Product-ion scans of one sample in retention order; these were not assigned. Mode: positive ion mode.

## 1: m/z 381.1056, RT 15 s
m/e          abundance %
-------------------------
286.892      100
319.763      93
202.975      92
310.733      88
312.725      83
190.969      78
238.907      74
290.947      74
119.955      72
175.897      72
264.749      68
305.974      68
181.894      67
351.930      67
276.926      66
366.878      66
222.935      64
250.853      64
274.976      64
305.004      64
149.934      63
231.213      63
179.944      62
320.863      62
332.685      62
375.981      62
250.970      61
122.876      59
281.939      59
282.173      59
320.795      59
236.168      58
292.895      58
332.947      58
364.933      58
215.929      57

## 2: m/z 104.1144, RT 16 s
m/e          abundance %
-------------------------
104.112      100
104.042      35

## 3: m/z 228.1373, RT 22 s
m/e          abundance %
-------------------------
160.130      100
151.037      95
166.083      86
120.080      66
161.137      62
201.121      61
143.076      59
125.055      58
135.122      58
135.050      55
181.048      54
189.045      53
207.963      53
167.080      51
190.967      51
195.079      46
152.931      45
212.934      45
151.852      43
208.132      43
201.188      42
181.002      41
209.043      41
226.116      41

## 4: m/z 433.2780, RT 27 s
m/e          abundance %
-------------------------
228.119      100
210.011      38
226.069      33
422.158      33
205.057      30
277.125      29
419.174      29
104.088      28
157.086      28
219.020      28
232.083      28
398.171      28
415.373      28
198.982      27
228.971      27
338.972      27
109.025      26
417.257      25
244.098      24
284.109      24
431.754      24
269.110      23
412.038      23
229.070      22
326.201      21
217.099      21
293.129      21
224.989      20
431.239      20
307.153      19
339.005      18
431.198      17
354.139      17
372.159      16
324.044      14
348.428      14

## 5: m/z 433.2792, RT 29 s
m/e          abundance %
-------------------------
228.118      100
228.977      42
409.187      40
226.134      32
308.930      31
131.002      30
430.739      29
344.022      28
389.098      28
191.893      26
226.071      23
390.167      23
431.252      23
227.072      23
265.061      23
431.061      23
358.093      19
167.085      19
226.832      19
315.073      15
229.281      14
228.224      9

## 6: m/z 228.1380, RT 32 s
m/e          abundance %
-------------------------
166.082      100
226.065      66
139.022      62
106.045      61
172.097      53
180.997      53
116.069      52
142.085      52
144.118      51
167.094      51
191.182      51
120.082      50
140.972      50
155.055      50
221.937      50
150.995      46
193.160      46
199.827      42
208.055      42
131.102      41
130.997      40
154.043      40
173.148      38
168.999      34
181.094      34
188.001      34
105.033      33
154.978      32
207.042      32
191.138      30
210.054      30
147.944      29
100.931      28

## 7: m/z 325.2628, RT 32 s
m/e          abundance %
-------------------------
132.077      100
267.268      95
164.030      86
180.992      81
285.317      78
176.126      72
99.058       71
167.206      69
266.260      67
281.104      67
303.280      67
134.993      64
221.131      64
287.162      64
291.084      64
166.088      62
309.144      62
174.061      60
204.098      60
323.260      60
285.290      59
284.296      55
166.196      53
247.243      53
97.056       52
177.122      52
265.122      50
281.952      50
113.070      48
221.031      45
223.047      45
120.063      24
135.078      9

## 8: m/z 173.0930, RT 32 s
m/e          abundance %
-------------------------
138.121      100
129.109      52
140.106      46
98.971       42
101.861      41
120.108      41
135.078      41
158.115      37
98.094       36
107.006      35
111.098      35
115.036      34
153.091      30
144.182      29
128.104      27

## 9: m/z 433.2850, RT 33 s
m/e          abundance %
-------------------------
228.119      100
226.061      31
226.104      27
353.921      24
229.122      22
239.032      21
243.139      21
213.926      20
342.226      20
164.214      18
431.313      16
375.992      15
265.125      14
245.983      13
340.046      13
300.831      12
295.190      11
256.977      9
229.179      7
220.262      6
360.061      4

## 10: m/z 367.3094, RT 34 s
m/e          abundance %
-------------------------
365.258      100
320.087      34
126.889      34
207.143      34
259.196      32
209.060      30
160.127      30
334.225      29
365.200      28
232.156      27
281.832      27
307.150      26
324.202      24
295.029      23
189.127      22
218.174      20
363.764      20
309.974      16
324.320      16
285.267      12
235.934      11
276.896      9
362.801      9
237.207      8

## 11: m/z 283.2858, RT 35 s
m/e          abundance %
-------------------------
223.208      100
265.250      83
112.029      65
193.996      48
136.077      47
213.085      47
224.014      47
118.130      44
222.038      44
239.158      44
194.093      42
235.998      41
221.140      40
245.989      40
268.147      40
119.047      39
133.089      39
154.852      38
267.027      38
151.020      37
163.972      37
243.225      37
264.241      37
193.008      35
202.991      35
247.252      34
213.917      32
226.065      31
123.113      26
153.160      19
239.265      18
208.106      15
131.889      13
239.068      13
151.095      11
150.998      10

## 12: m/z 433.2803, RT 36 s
m/e          abundance %
-------------------------
228.120      100
229.122      66
226.070      49
157.076      33
244.082      31
345.066      31
228.083      30
229.966      28
339.041      28
253.086      27
228.148      26
247.064      24
304.143      24
343.958      24
230.123      23
213.114      23
227.074      23
415.267      23
414.019      22
203.132      22
297.087      22
339.122      21
105.028      20
226.107      20
356.656      20
141.060      19
342.940      19
276.092      18
342.049      18
343.062      16
87.030       15
389.828      15
238.733      13
233.833      10
240.267      9
327.240      7

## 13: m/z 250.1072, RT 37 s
m/e          abundance %
-------------------------
213.126      100
233.951      94
160.066      83
234.091      81
193.983      77
218.961      77
231.825      77
193.193      75
203.013      73
248.119      65
139.034      62
165.069      62
193.044      60
202.939      56
204.078      56
214.788      48
225.031      46
130.997      23

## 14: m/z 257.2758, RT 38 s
m/e          abundance %
-------------------------
239.145      100
238.036      57
131.002      56
154.058      56
86.886       53
197.992      52
255.207      51
195.121      50
240.977      47
195.956      43
254.749      43
126.947      41
173.930      40
243.191      40
162.903      39
183.919      37
237.223      37
242.878      32
212.197      31
238.921      14

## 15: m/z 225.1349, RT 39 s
m/e          abundance %
-------------------------
179.048      100
127.037      87
120.041      85
120.080      82
152.988      82
207.060      72
152.965      71
127.109      69
208.949      66
223.107      59
204.955      57
163.109      56
117.077      54
154.985      54
199.010      54
182.973      49
95.125       44
141.020      44
180.013      36
111.968      11

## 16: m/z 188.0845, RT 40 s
m/e          abundance %
-------------------------
115.052      100
146.059      100
118.063      89
179.229      79
147.062      77
143.119      73
145.107      65
115.083      63
143.070      60
114.976      59
153.089      55
186.012      54
128.978      52
144.075      52
119.069      50
136.928      49
155.107      49
170.054      46
142.059      45
113.963      39
141.959      37
114.991      34
171.008      22

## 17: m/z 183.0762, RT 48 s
m/e          abundance %
-------------------------
181.067      100
137.992      53
141.954      50
144.994      44
98.985       42
165.095      42
166.055      40
121.062      39
140.958      38
124.047      36
149.009      36
112.021      33
155.070      32
181.169      29
149.887      25
135.136      20

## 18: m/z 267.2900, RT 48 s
m/e          abundance %
-------------------------
177.008      100
124.966      58
221.025      57
179.077      55
205.026      55
192.042      50
93.985       49
132.079      42
249.098      41
135.004      40
205.099      40
207.094      40
219.012      40
174.986      38
233.228      37
188.068      36
130.995      34
229.115      33
265.138      32
226.017      31
205.046      13

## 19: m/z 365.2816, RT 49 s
m/e          abundance %
-------------------------
205.094      100
105.033      69
269.009      67
160.133      58
232.162      58
277.055      58
318.924      57
193.017      52
246.955      52
363.271      52
159.073      51
204.078      48
251.088      45
271.049      44
117.092      43
207.051      43
131.066      40
305.026      37
233.079      35
362.161      31
223.095      26
254.845      26
210.820      6

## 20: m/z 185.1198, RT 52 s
m/e          abundance %
-------------------------
183.097      100
118.062      74
124.051      54
141.958      53
125.985      49
165.039      49
125.062      43
180.078      43
146.053      39
146.091      39
170.033      39
126.094      38
143.992      38
161.914      38
143.069      37
183.065      36
127.974      35
167.103      21
170.054      14

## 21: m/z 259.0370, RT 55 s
m/e          abundance %
-------------------------
132.104      100
138.048      100
257.256      97
243.216      79
125.091      71
112.029      65
144.905      65
257.150      63
166.980      57

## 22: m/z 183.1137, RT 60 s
m/e          abundance %
-------------------------
141.957      100
139.034      62
181.079      59
125.037      41
147.033      40
98.965       35
155.068      35
139.076      34
116.028      34
170.064      34
156.112      32
159.065      31
163.066      31
145.044      31
127.075      29
166.086      29
165.090      29
107.053      28
165.994      28
181.163      28
131.004      24
133.023      24
113.962      23
133.945      19
124.111      16
161.962      9
151.948      8

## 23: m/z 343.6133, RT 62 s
m/e          abundance %
-------------------------
183.094      100
209.018      59
251.103      51
327.111      44
90.030       40
167.034      40
130.993      39
302.020      34
246.886      31
256.965      30
281.131      30
286.101      30
104.882      27
329.011      26
163.068      22
136.072      17
278.946      12
283.133      11

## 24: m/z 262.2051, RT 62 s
m/e          abundance %
-------------------------
132.102      100
198.109      40
172.058      37
235.772      32
203.999      31
220.933      31
243.055      31
151.071      29
224.068      24
260.123      24
219.006      22
181.056      8

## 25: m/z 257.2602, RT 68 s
m/e          abundance %
-------------------------
239.150      100
211.132      55
237.070      53
219.203      50
237.223      47
255.229      47
199.167      46
219.047      44
223.041      43
191.067      41
136.979      36
215.197      35
179.176      30
255.124      29
240.085      5

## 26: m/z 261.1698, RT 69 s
m/e          abundance %
-------------------------
245.101      100
121.027      93
244.108      89
115.025      87
175.029      87
223.800      82
170.023      73
173.906      71
215.124      71
168.082      69
148.987      67
181.115      64
243.210      53
132.100      49
205.052      49
194.915      47
223.044      29

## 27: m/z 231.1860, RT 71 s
m/e          abundance %
-------------------------
229.120      100
229.081      46
183.114      45
76.011       37
229.152      35
191.974      33
190.971      32
196.120      29
125.055      28
116.067      27
207.966      27
112.029      26
231.185      24
117.073      24
168.038      23
109.104      21
211.106      21
118.085      19
192.978      19
151.038      17
211.008      17
133.030      15
100.949      14
186.180      7

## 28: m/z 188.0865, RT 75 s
m/e          abundance %
-------------------------
146.057      100
144.081      99
143.071      89
118.082      73
135.961      71
145.961      70
115.053      66
142.064      64
170.012      59
170.972      59
186.104      56
118.065      45
172.973      36
118.126      34
150.988      34
117.068      22
118.106      21

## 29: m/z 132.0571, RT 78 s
m/e          abundance %
-------------------------
112.028      100
114.985      33
105.975      27
113.053      27

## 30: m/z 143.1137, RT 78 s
m/e          abundance %
-------------------------
125.096      100
98.057       45
124.988      37

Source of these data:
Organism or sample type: Homo sapiens
Mass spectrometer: maXis
This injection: clinical group: healthy; method: electrospray ionization (positive), C18 reverse phase, maXis Impact; material: skin swab; extract: ethanol-water (1:1)
Study: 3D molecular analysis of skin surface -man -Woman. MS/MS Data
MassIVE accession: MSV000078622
